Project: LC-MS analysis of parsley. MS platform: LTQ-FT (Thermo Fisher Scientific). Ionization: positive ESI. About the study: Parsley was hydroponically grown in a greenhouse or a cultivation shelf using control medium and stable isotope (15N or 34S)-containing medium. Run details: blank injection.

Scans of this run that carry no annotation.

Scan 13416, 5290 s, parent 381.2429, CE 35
peak;mz;I(rel)
1;293.3007;2
2;319.1870;2
3;323.1697;3
4;335.2751;3
5;339.4078;3
6;340.1299;2
7;345.3623;4
8;363.2368;100
9;364.3596;3

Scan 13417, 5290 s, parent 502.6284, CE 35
peak;mz;I(rel)
1;175.1185;10
2;266.2401;7
3;317.2868;8
4;373.7030;10
5;376.1924;9
6;385.0783;9
7;398.8588;8
8;439.4126;14
9;445.4158;15
10;447.1376;7
11;449.2072;27
12;452.8475;14
13;457.4201;7
14;459.4542;8
15;467.0003;15
16;467.8845;13
17;471.2918;12
18;474.0123;13
19;475.6532;9
20;483.2851;8
21;484.4844;100
22;485.3917;49

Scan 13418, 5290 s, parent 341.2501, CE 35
peak;mz;I(rel)
1;109.1329;4
2;121.0901;3
3;123.0669;3
4;159.0782;2
5;193.0000;2
6;247.3056;5
7;249.1309;5
8;297.2492;4
9;301.2862;4
10;307.3596;3
11;325.3800;100

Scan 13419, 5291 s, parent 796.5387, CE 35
peak;mz;I(rel)
1;265.0623;6
2;277.1101;10
3;278.3136;6
4;319.2546;7
5;343.3821;11
6;368.0267;6
7;421.2407;8
8;544.3286;7
9;597.8008;7
10;639.7955;7
11;641.3470;7
12;691.4387;9
13;721.2471;7
14;727.5418;8
15;737.7109;13
16;751.1384;8
17;754.3000;9
18;761.2074;12
19;774.4343;17
20;779.4136;100
21;780.3768;95
22;789.4601;13

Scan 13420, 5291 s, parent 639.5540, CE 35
peak;mz;I(rel)
1;303.3151;9
2;368.8890;10
3;371.3095;16
4;387.2594;14
5;389.2695;100
6;390.3422;21
7;407.3550;10
8;407.9975;10
9;537.9080;8
10;553.9150;11
11;563.0829;11
12;594.4765;7
13;595.6365;11
14;598.6862;10
15;604.6153;18
16;611.8315;16
17;612.6600;10
18;621.0992;8
19;621.7145;50
20;622.7076;51
21;623.4288;15
22;631.9693;7

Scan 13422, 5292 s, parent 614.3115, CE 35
peak;mz;I(rel)
1;208.1876;11
2;307.3218;24
3;331.9468;14
4;334.9948;13
5;353.2801;13
6;383.4297;11
7;409.2248;11
8;411.3312;18
9;485.6504;22
10;514.4469;13
11;518.9607;15
12;541.3378;14
13;553.2613;12
14;555.2639;12
15;568.3420;34
16;569.4796;12
17;573.1641;25
18;591.4255;10
19;595.3890;62
20;596.4407;100
21;597.1805;17
22;597.9138;11

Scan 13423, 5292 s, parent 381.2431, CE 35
peak;mz;I(rel)
1;293.1899;3
2;323.2064;4
3;335.3211;4
4;339.9187;4
5;363.2146;100

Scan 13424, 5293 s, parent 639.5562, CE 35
peak;mz;I(rel)
1;218.9928;14
2;251.2036;6
3;369.3135;8
4;371.3970;6
5;387.2011;26
6;388.1892;11
7;389.3766;87
8;391.2428;6
9;406.9700;30
10;521.7927;6
11;549.0714;7
12;579.6106;9
13;581.1932;7
14;582.8167;6
15;594.4611;7
16;595.4105;19
17;603.3834;9
18;611.6915;13
19;620.9572;100
20;621.7955;60
21;622.7796;6
22;632.0408;7

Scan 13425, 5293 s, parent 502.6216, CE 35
peak;mz;I(rel)
1;265.7098;18
2;281.0972;11
3;295.2773;13
4;307.1440;18
5;364.8506;16
6;367.1514;26
7;389.1951;12
8;428.3650;15
9;431.1206;16
10;438.4638;16
11;442.7189;13
12;443.4907;11
13;445.5033;11
14;446.2755;15
15;456.4378;21
16;461.2971;30
17;466.2383;13
18;467.1220;36
19;474.8391;12
20;484.4702;100
21;485.4673;39
22;493.7570;14

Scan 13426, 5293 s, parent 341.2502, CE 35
peak;mz;I(rel)
1;109.1278;3
2;123.1350;3
3;137.0779;3
4;175.0800;3
5;247.3088;2
6;249.2760;3
7;296.3336;2
8;297.2954;3
9;301.3352;4
10;307.2257;9
11;323.7422;2
12;325.2911;100
13;326.2516;3

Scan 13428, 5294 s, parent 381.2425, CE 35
peak;mz;I(rel)
1;293.1573;3
2;309.3411;2
3;323.2000;4
4;335.3205;3
5;339.8439;4
6;362.3387;12
7;363.2860;100
8;372.2238;3

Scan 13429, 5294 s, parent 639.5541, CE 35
peak;mz;I(rel)
1;205.1993;5
2;206.1978;4
3;369.3123;10
4;371.3321;15
5;383.4244;5
6;386.7133;14
7;388.2062;12
8;389.4285;43
9;406.9487;30
10;437.3944;5
11;479.5187;7
12;509.4026;10
13;551.4058;8
14;555.3161;8
15;567.5149;5
16;579.9689;5
17;593.5427;4
18;598.3370;4
19;603.4594;7
20;611.7061;12
21;621.4615;100
22;622.3575;8

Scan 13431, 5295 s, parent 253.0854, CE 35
peak;mz;I(rel)
1;95.1159;3
2;106.9255;4
3;123.1278;5
4;129.0627;10
5;136.9217;4
6;140.9912;7
7;150.9910;100
8;152.0361;7
9;169.1187;3
10;175.0704;9
11;177.0224;4
12;179.0774;4
13;193.1416;9
14;195.1644;10
15;197.0907;9
16;207.1600;5
17;211.2540;6
18;211.9097;7
19;225.1996;25
20;235.0586;57
21;238.1724;22
22;239.0527;7

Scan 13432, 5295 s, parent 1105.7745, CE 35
peak;mz;I(rel)
1;543.4171;39
2;546.7956;20
3;551.8018;9
4;619.5706;42
5;679.5419;34
6;682.1777;15
7;707.5863;100
8;766.4456;35
9;974.5630;36
10;1001.5867;20
11;1030.1548;17
12;1033.9917;11
13;1035.2236;27
14;1045.6028;22
15;1052.5312;28
16;1055.2998;49
17;1060.1062;88
18;1086.6116;36
19;1087.8218;33
20;1088.4387;15

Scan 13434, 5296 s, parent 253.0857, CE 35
peak;mz;I(rel)
1;122.9564;9
2;129.0726;11
3;151.1197;100
4;152.1140;7
5;154.9187;5
6;167.0174;9
7;174.9851;4
8;176.9958;7
9;179.1808;6
10;180.8831;4
11;185.1785;4
12;193.1554;5
13;195.1109;15
14;197.1582;10
15;211.1194;7
16;211.9400;4
17;217.0814;11
18;225.1826;12
19;232.2460;10
20;234.9589;45
21;238.0673;22
22;238.9478;4

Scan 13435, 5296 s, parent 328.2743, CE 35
peak;mz;I(rel)
1;109.0257;2
2;129.0657;5
3;141.0454;2
4;143.0775;4
5;155.1626;4
6;200.0946;2
7;211.9370;2
8;213.0514;3
9;214.1702;6
10;227.1967;3
11;228.0908;3
12;249.0514;6
13;250.2116;8
14;268.2161;3
15;282.3239;8
16;292.3211;4
17;300.2683;2
18;309.2292;27
19;310.3421;100

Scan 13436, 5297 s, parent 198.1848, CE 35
peak;mz;I(rel)
1;68.9294;42
2;71.0137;14
3;72.0508;17
4;79.0460;18
5;81.0168;47
6;83.0359;100
7;86.0337;17
8;92.9869;45
9;94.9601;45
10;97.0234;100
11;100.0272;27
12;107.0346;66
13;111.0825;35
14;114.0578;31
15;121.0715;52
16;125.1028;24
17;128.0582;33
18;156.0923;14
19;157.0296;18
20;163.0712;25
21;180.0409;30
22;181.1512;16

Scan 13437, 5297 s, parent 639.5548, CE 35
peak;mz;I(rel)
1;313.0149;4
2;369.2574;6
3;371.2945;18
4;385.4350;4
5;387.2870;8
6;388.2565;4
7;407.1679;36
8;475.3105;5
9;494.6555;5
10;497.0291;6
11;512.2991;4
12;532.0130;5
13;551.3911;3
14;565.5886;3
15;579.3596;5
16;586.2216;7
17;593.4780;6
18;607.0220;6
19;610.3588;4
20;611.3016;7
21;621.3399;100
22;622.5113;8

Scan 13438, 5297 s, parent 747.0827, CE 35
peak;mz;I(rel)
1;279.1920;17
2;293.0532;6
3;348.1068;13
4;389.4194;9
5;404.3241;9
6;477.5198;21
7;491.8071;14
8;506.1135;9
9;519.4875;8
10;527.5643;7
11;528.4720;11
12;539.4101;7
13;543.6714;8
14;657.7823;10
15;673.3891;7
16;686.0012;10
17;688.6957;11
18;693.4722;12
19;701.4193;7
20;711.1909;19
21;728.6309;100
22;729.7285;27

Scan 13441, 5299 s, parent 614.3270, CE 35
peak;mz;I(rel)
1;268.3209;9
2;327.2610;10
3;341.3361;10
4;355.1226;20
5;381.4022;9
6;397.4207;11
7;449.3485;10
8;455.3307;9
9;483.9095;16
10;495.5233;9
11;509.4178;11
12;552.5358;15
13;553.4455;18
14;555.3539;11
15;555.9771;12
16;564.8410;10
17;567.5253;11
18;570.1326;17
19;573.1187;13
20;578.0413;21
21;596.1501;100
22;604.9133;16

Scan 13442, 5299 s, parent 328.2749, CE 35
peak;mz;I(rel)
1;96.9897;5
2;109.1343;3
3;123.0960;3
4;129.0769;5
5;130.0422;3
6;143.0589;3
7;155.1087;3
8;170.0920;3
9;212.9476;7
10;214.1119;5
11;227.1822;5
12;228.1815;5
13;249.1143;5
14;250.1493;5
15;268.0789;3
16;281.1315;3
17;282.2284;6
18;292.1675;5
19;297.3041;3
20;300.3355;3
21;310.2963;100
22;311.1553;3

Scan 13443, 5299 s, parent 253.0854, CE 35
peak;mz;I(rel)
1;123.0206;5
2;129.1196;11
3;133.1434;5
4;137.0643;5
5;151.1279;100
6;152.0751;19
7;167.0118;7
8;169.0978;5
9;175.0103;11
10;177.0396;8
11;193.1152;11
12;195.0641;7
13;197.1961;11
14;207.0644;9
15;209.9024;6
16;211.0656;5
17;211.9679;12
18;217.1578;14
19;225.0010;25
20;235.1565;63
21;238.0896;11
22;239.1973;8

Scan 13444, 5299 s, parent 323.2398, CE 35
peak;mz;I(rel)
1;105.0474;12
2;121.0104;10
3;149.0426;10
4;155.1099;10
5;165.1224;7
6;169.0976;17
7;183.1915;29
8;197.1387;21
9;205.0807;7
10;211.0051;10
11;225.0823;8
12;227.2660;8
13;235.1732;12
14;245.3024;8
15;247.2894;20
16;255.2750;7
17;265.3099;19
18;267.0903;9
19;277.1601;15
20;281.0660;12
21;287.2899;14
22;305.2415;100

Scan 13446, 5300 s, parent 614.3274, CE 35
peak;mz;I(rel)
1;265.1005;12
2;323.2635;12
3;339.1501;17
4;377.1461;13
5;411.3931;12
6;499.0749;12
7;521.0092;15
8;526.2814;11
9;533.5853;16
10;544.8412;18
11;553.6622;22
12;555.3738;14
13;567.7598;36
14;568.3874;36
15;572.1224;13
16;572.9940;12
17;577.5422;15
18;578.3956;16
19;595.5424;46
20;596.3765;100
21;597.5970;21
22;604.8278;14

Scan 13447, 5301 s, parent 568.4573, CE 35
peak;mz;I(rel)
1;311.3164;12
2;368.3946;100
3;394.3544;5
4;532.3381;2
5;550.4624;6
6;551.4362;5

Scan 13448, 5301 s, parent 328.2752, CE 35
peak;mz;I(rel)
1;97.0587;3
2;129.1032;5
3;143.1305;2
4;155.0956;3
5;157.1369;2
6;212.9858;7
7;214.0915;5
8;227.1644;3
9;228.1150;5
10;233.1532;3
11;234.1049;2
12;249.2107;6
13;250.2656;5
14;268.2991;3
15;281.2831;3
16;282.1423;6
17;292.1483;7
18;299.3098;3
19;300.1959;2
20;309.3182;34
21;310.2634;100
22;311.2109;3

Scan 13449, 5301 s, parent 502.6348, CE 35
peak;mz;I(rel)
1;211.1835;8
2;265.8225;10
3;305.2917;7
4;323.0810;8
5;367.2892;8
6;371.3629;9
7;393.3430;10
8;421.4662;20
9;440.4426;8
10;445.5216;15
11;446.7479;13
12;453.3088;15
13;456.3050;12
14;457.3767;13
15;466.4029;14
16;471.2852;25
17;472.8110;22
18;474.5078;16
19;475.5195;9
20;484.4792;100
21;485.2072;64
22;486.8956;18

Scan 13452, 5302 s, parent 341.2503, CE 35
peak;mz;I(rel)
1;107.0170;2
2;121.0517;6
3;135.0812;6
4;143.0280;2
5;149.1154;2
6;173.1546;3
7;187.0677;3
8;247.2647;9
9;259.2650;3
10;299.2853;5
11;305.3705;5
12;323.2607;100

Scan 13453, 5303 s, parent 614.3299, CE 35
peak;mz;I(rel)
1;237.9531;14
2;267.2385;20
3;293.2343;12
4;323.8306;13
5;331.3918;15
6;334.8398;17
7;382.8708;12
8;478.8409;13
9;481.1270;13
10;483.4850;17
11;487.0336;12
12;504.6876;15
13;538.6218;16
14;539.3935;14
15;567.9212;48
16;568.6353;11
17;583.0942;11
18;595.5328;52
19;596.3837;100
20;597.4951;36
21;604.9407;15
22;607.7879;26

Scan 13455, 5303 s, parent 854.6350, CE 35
peak;mz;I(rel)
1;526.5029;3
2;714.0576;7
3;714.7071;26
4;754.6917;100
5;835.3452;2
6;836.4216;4

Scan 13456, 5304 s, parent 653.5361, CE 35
peak;mz;I(rel)
1;247.2916;3
2;389.3465;2
3;401.3866;3
4;403.2781;8
5;431.4075;3
6;443.4078;5
7;465.2222;2
8;555.9962;2
9;595.5617;3
10;596.6113;2
11;607.3202;2
12;609.6150;3
13;617.1732;5
14;635.5550;100
15;636.4658;2

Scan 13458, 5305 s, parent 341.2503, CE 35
peak;mz;I(rel)
1;121.0931;4
2;135.1491;4
3;156.9894;2
4;173.0643;3
5;186.9923;2
6;247.3028;9
7;259.1575;2
8;299.2036;3
9;305.3034;5
10;323.2532;100

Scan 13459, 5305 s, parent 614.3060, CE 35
peak;mz;I(rel)
1;249.2294;11
2;309.3656;13
3;369.2063;10
4;452.7773;10
5;463.3841;12
6;493.9041;13
7;497.2104;10
8;526.2729;10
9;541.2567;8
10;547.1019;12
11;550.4130;16
12;553.3813;19
13;558.9733;9
14;564.7540;9
15;567.6282;36
16;578.7697;26
17;582.7629;9
18;585.8754;13
19;590.8272;10
20;595.2565;71
21;596.4926;100
22;597.3365;22

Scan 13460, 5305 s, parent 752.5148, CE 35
peak;mz;I(rel)
1;259.2082;2
2;265.1111;4
3;277.2379;9
4;298.9487;7
5;303.3304;4
6;309.0867;2
7;313.3531;2
8;321.0407;2
9;351.3767;2
10;353.1950;4
11;441.3046;4
12;515.4515;3
13;623.0555;4
14;647.4438;3
15;716.1663;3
16;733.9089;5
17;735.2919;100

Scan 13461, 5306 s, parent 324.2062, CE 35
peak;mz;I(rel)
1;212.1491;4
2;268.1983;100

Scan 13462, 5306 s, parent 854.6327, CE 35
peak;mz;I(rel)
1;714.6229;24
2;754.6270;100
3;835.9197;3
4;836.8549;5

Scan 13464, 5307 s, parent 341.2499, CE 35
peak;mz;I(rel)
1;121.0672;4
2;135.1556;4
3;143.0306;2
4;149.1371;3
5;157.0602;3
6;169.0499;2
7;173.0143;3
8;247.2216;8
9;299.1644;3
10;323.2842;100

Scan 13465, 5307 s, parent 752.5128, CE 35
peak;mz;I(rel)
1;277.2492;8
2;278.9420;4
3;309.2871;3
4;321.2862;5
5;353.0042;6
6;365.0062;3
7;387.4126;2
8;397.1361;2
9;605.0239;3
10;623.4142;6
11;647.5057;3
12;691.4116;6
13;723.6190;3
14;733.9362;7
15;735.4219;100
16;738.6479;2
17;743.9406;2

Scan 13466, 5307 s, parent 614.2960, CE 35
peak;mz;I(rel)
1;253.0337;14
2;311.2390;16
3;312.3102;16
4;351.3306;21
5;365.1378;13
6;409.1324;24
7;441.5055;15
8;456.3314;19
9;483.7351;13
10;523.2853;15
11;551.6911;14
12;552.9130;22
13;554.0930;31
14;555.0026;21
15;567.4201;19
16;568.3454;27
17;573.1161;28
18;577.7973;14
19;595.6302;94
20;596.5884;100
21;597.5496;16
22;606.0643;32

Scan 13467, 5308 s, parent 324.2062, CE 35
peak;mz;I(rel)
1;212.1478;4
2;268.1534;100

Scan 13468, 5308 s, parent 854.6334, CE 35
peak;mz;I(rel)
1;458.2753;2
2;697.6760;2
3;714.0549;3
4;714.6777;18
5;754.6164;100

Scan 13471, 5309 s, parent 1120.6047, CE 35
peak;mz;I(rel)
1;347.3967;58
2;427.3361;16
3;524.6868;39
4;537.5424;37
5;595.6517;37
6;679.5417;67
7;716.6617;22
8;766.2192;100
9;804.8566;30
10;820.8700;37
11;821.6564;19
12;829.5137;75
13;863.5428;69
14;949.9938;25
15;1040.8165;48
16;1075.0983;30
17;1079.2324;71
18;1089.8577;61
19;1102.0237;72
20;1103.5499;84

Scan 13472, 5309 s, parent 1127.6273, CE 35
peak;mz;I(rel)
1;583.4534;48
2;658.8864;17
3;794.7641;17
4;805.6810;49
5;842.3142;73
6;846.0287;20
7;969.8995;65
8;995.1632;100
9;1045.8284;52
10;1071.7471;76
11;1096.3647;16
12;1100.6351;34
13;1108.6326;66

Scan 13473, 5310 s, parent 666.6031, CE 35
peak;mz;I(rel)
1;233.0654;12
2;313.2707;9
3;375.4454;10
4;411.9900;9
5;414.0521;9
6;423.7825;10
7;457.2125;8
8;465.5071;8
9;550.6688;11
10;563.4505;8
11;570.0199;9
12;602.0244;10
13;603.0740;7
14;620.1218;35
15;620.8975;31
16;622.2044;17
17;630.7089;19
18;637.9796;15
19;642.3607;11
20;648.0911;30
21;648.8616;100
22;649.7271;9

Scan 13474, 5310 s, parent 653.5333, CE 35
peak;mz;I(rel)
1;323.3081;4
2;325.1821;2
3;383.3146;3
4;389.1744;4
5;401.3829;4
6;403.2161;4
7;406.6966;3
8;407.4296;2
9;443.4902;3
10;450.8881;3
11;479.3956;2
12;486.0927;3
13;583.1061;2
14;593.4207;2
15;596.8672;2
16;599.7292;3
17;607.7843;3
18;611.9386;2
19;634.8900;25
20;635.5824;100
21;636.4385;6

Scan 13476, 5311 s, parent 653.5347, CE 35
peak;mz;I(rel)
1;323.3023;10
2;331.3111;4
3;383.3026;4
4;387.2334;4
5;389.3018;3
6;401.3320;4
7;403.4912;5
8;407.0276;3
9;439.5402;3
10;495.2654;3
11;540.9922;2
12;565.4099;2
13;574.5379;3
14;593.4273;4
15;595.4455;3
16;596.8722;3
17;617.6529;4
18;634.9435;18
19;635.6676;100

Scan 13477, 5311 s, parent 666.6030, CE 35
peak;mz;I(rel)
1;297.3377;13
2;337.1750;11
3;403.4905;11
4;418.4747;11
5;488.7783;16
6;512.0361;12
7;544.1271;11
8;561.7344;14
9;582.4890;14
10;592.3589;11
11;606.7732;31
12;620.0609;15
13;621.2508;18
14;630.3660;34
15;634.9698;17
16;637.4476;17
17;639.5438;18
18;648.1848;99
19;648.8326;100
20;649.5571;28
21;650.8187;11
22;651.9958;11

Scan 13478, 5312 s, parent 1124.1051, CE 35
peak;mz;I(rel)
1;349.3219;20
2;549.2119;24
3;552.4561;35
4;609.4344;42
5;611.9244;35
6;752.8621;47
7;768.4210;25
8;824.8811;24
9;891.2650;46
10;905.5979;30
11;922.5759;19
12;946.6417;19
13;990.9950;33
14;992.1107;78
15;993.4253;31
16;996.7162;21
17;1045.6698;26
18;1063.9069;29
19;1065.9521;47
20;1087.2263;35
21;1087.9036;100
22;1105.7102;27

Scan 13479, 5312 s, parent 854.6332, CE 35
peak;mz;I(rel)
1;441.3708;5
2;458.3339;3
3;545.3663;2
4;697.6491;3
5;714.4319;31
6;715.5439;7
7;740.6339;2
8;754.6187;100
9;755.6205;43
10;798.5186;5
11;836.7843;3
12;837.6059;4

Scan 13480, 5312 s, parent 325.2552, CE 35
peak;mz;I(rel)
1;94.9667;2
2;109.0369;3
3;143.0440;3
4;157.0001;6
5;169.0130;2
6;171.0949;3
7;185.1221;3
8;213.1791;2
9;255.2141;2
10;267.0811;3
11;268.1729;29
12;269.2678;100
13;283.1724;2
14;289.1116;2
15;306.6862;5
16;307.3329;26

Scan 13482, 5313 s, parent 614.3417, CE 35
peak;mz;I(rel)
1;199.0194;25
2;284.2330;16
3;310.0638;11
4;351.1666;15
5;361.2571;16
6;390.7380;11
7;469.3862;13
8;500.4893;18
9;509.5406;14
10;514.4235;14
11;536.5551;11
12;553.7913;15
13;555.1382;31
14;567.5162;47
15;568.4263;26
16;569.6576;12
17;573.2509;20
18;578.6450;15
19;581.4870;12
20;595.2640;100
21;595.9352;36
22;596.6180;80

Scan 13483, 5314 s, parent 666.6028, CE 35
peak;mz;I(rel)
1;291.2323;6
2;350.3539;6
3;360.1648;8
4;393.6833;6
5;395.3289;15
6;414.9049;8
7;433.3916;6
8;441.9235;6
9;459.3227;7
10;481.2253;6
11;508.4114;7
12;544.0832;5
13;579.4036;7
14;606.7347;7
15;617.3403;9
16;623.5718;7
17;629.1868;8
18;634.7122;8
19;643.0013;7
20;648.3928;100
21;649.3168;36
22;650.0914;6

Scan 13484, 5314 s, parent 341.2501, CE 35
peak;mz;I(rel)
1;109.1266;6
2;120.9970;4
3;123.0630;6
4;135.1541;4
5;137.1040;5
6;147.1364;3
7;151.1416;3
8;158.9739;3
9;172.9497;3
10;175.0894;6
11;202.8835;4
12;211.0976;4
13;247.3064;8
14;297.2169;3
15;301.1899;18
16;307.3770;12
17;312.0911;3
18;322.6536;3
19;324.3662;100
20;326.2929;5
21;327.1334;3
22;334.1387;4

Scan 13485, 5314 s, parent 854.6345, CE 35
peak;mz;I(rel)
1;458.4650;4
2;483.3317;3
3;714.5941;34
4;715.6370;6
5;754.6281;100
6;755.6491;49
7;797.6771;2
8;798.6036;3
9;837.0136;3
10;837.8527;4

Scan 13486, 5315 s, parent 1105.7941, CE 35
peak;mz;I(rel)
1;339.9940;52
2;521.3416;51
3;621.5112;21
4;699.6022;19
5;713.8065;17
6;736.8672;73
7;779.2387;76
8;797.9421;73
9;860.3870;25
10;893.3723;100
11;918.6642;15
12;932.7596;18
13;939.9818;50
14;946.7987;17
15;964.0343;44
16;1001.5239;48
17;1047.3895;22
18;1048.6799;24
19;1061.2814;34
20;1070.8313;27
21;1072.1031;14
22;1086.4585;91

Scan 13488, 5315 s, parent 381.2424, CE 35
peak;mz;I(rel)
1;209.2149;4
2;319.2277;3
3;321.3309;4
4;323.2036;2
5;335.3851;3
6;339.3572;4
7;345.2633;4
8;362.4250;16
9;363.2701;100
10;364.3542;2

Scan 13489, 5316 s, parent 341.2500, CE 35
peak;mz;I(rel)
1;109.0964;3
2;111.0984;3
3;120.9186;3
4;123.0422;3
5;273.3434;2
6;301.1430;4
7;306.2362;2
8;307.2881;8
9;325.3196;100
10;326.3425;2

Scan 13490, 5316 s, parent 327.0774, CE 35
peak;mz;I(rel)
1;97.0905;3
2;111.0831;2
3;129.0448;6
4;143.0536;4
5;153.1148;3
6;155.1099;4
7;157.0468;2
8;169.0595;3
9;213.1807;6
10;215.1366;10
11;227.1069;5
12;228.1566;4
13;229.1656;3
14;233.0129;12
15;249.2310;10
16;251.1331;4
17;267.2039;3
18;270.2275;3
19;281.2579;5
20;291.1887;5
21;298.3520;2
22;309.1953;100

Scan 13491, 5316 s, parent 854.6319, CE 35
peak;mz;I(rel)
1;458.4642;4
2;697.6424;3
3;714.5728;32
4;715.7107;11
5;754.6400;100
6;755.7261;47
7;798.6577;2
8;836.7490;2
9;837.5798;4

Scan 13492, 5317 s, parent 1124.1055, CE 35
peak;mz;I(rel)
1;456.2269;37
2;744.7859;25
3;950.6230;39
4;981.2507;16
5;991.4381;20
6;1007.4386;16
7;1051.9817;100
8;1053.3986;22
9;1103.5237;26
10;1105.3680;16
11;1106.3530;38
12;1109.9264;67
13;1122.0455;30

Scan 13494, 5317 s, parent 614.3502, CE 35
peak;mz;I(rel)
1;307.9910;9
2;323.3547;9
3;368.3552;11
4;369.3998;13
5;442.2271;11
6;467.4523;7
7;510.3998;14
8;519.7866;7
9;521.4703;17
10;524.0814;8
11;525.5504;8
12;553.3056;14
13;555.7419;18
14;565.9738;8
15;567.4853;31
16;568.3462;13
17;578.2767;22
18;582.7095;22
19;586.6172;13
20;595.6287;100
21;596.4326;37
22;597.2227;34

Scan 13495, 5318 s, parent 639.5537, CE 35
peak;mz;I(rel)
1;249.2502;13
2;303.2579;7
3;341.3885;7
4;369.2029;8
5;370.2900;8
6;371.3090;14
7;387.2386;32
8;387.9608;7
9;389.2805;83
10;406.8982;54
11;512.7775;9
12;551.3109;7
13;579.5639;9
14;581.5219;15
15;592.9949;13
16;603.1312;20
17;608.0927;10
18;611.4447;7
19;617.2186;11
20;620.7512;26
21;621.5413;100
22;622.4006;16

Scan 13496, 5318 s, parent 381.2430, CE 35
peak;mz;I(rel)
1;321.2915;4
2;323.3048;3
3;335.1814;3
4;339.9772;4
5;353.0662;2
6;363.1902;100
7;364.1498;3
8;371.8660;3
